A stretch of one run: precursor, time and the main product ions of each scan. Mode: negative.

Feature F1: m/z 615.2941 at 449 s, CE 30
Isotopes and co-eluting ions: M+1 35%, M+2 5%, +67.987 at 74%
mz,intensity
479.3192,100
547.3065,6

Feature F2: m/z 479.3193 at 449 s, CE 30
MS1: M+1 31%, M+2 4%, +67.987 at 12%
mz,intensity
479.3194,100
96.9598,13

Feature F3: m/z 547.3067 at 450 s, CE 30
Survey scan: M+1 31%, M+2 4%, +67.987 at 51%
mz,intensity
479.3196,100
96.9595,4

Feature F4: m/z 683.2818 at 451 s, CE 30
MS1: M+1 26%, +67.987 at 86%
mz,intensity
479.3197,100
547.3080,8
94.9222,4
336.7986,3
166.9562,3
105.9620,3

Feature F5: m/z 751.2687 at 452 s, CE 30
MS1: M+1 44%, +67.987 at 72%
mz,intensity
479.3190,100
547.3077,20
432.5103,6
701.3693,6
397.1628,6
409.0081,5
90.8859,5
107.8494,5

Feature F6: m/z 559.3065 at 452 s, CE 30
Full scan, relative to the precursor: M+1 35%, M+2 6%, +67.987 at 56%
mz,intensity
491.3195,100
286.9367,6
96.9599,5
380.7282,4
411.4666,4
129.0165,4
351.8373,4
86.8856,4
433.7454,4
456.3924,3

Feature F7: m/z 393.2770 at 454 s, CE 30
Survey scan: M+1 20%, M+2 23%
mz,intensity
325.1846,100
366.1458,64
374.1379,58
105.9609,58
152.9393,57
157.1015,57
104.8940,48

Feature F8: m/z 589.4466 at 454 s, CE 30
mz,intensity
112.9853,100
248.9602,38
180.9728,30
311.2217,17
589.4485,12
277.2169,8
295.2276,8
279.2322,8
293.2119,6
171.1021,5
309.2064,4
211.1345,4

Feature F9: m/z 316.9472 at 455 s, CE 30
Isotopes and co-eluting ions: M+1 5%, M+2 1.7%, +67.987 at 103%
mz,intensity
112.9852,100

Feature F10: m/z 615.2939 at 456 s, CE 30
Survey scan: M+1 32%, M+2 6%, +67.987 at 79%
mz,intensity
479.3195,100
547.3066,4
80.0154,3
79.9969,3
142.1681,3
344.7710,3

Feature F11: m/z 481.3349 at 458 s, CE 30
mz,intensity
481.3354,100
409.3105,8
96.9597,4
98.9556,4
405.3823,2
406.8897,2
374.3121,2

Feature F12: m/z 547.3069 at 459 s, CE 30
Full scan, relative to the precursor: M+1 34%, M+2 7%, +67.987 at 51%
mz,intensity
479.3196,100

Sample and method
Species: Helicoverpa armigera
Acquired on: Thermo Fusion Tribrid Orbitrap
Preparation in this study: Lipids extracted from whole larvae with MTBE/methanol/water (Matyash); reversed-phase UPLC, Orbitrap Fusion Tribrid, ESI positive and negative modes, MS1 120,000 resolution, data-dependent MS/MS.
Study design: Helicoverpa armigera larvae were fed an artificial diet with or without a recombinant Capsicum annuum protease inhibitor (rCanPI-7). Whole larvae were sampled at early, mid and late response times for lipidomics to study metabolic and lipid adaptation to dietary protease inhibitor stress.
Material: whole larvae
Medium: artificial diet
Treatment: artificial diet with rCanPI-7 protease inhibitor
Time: early response (0.5-6 h)
Method: negative mode
Study: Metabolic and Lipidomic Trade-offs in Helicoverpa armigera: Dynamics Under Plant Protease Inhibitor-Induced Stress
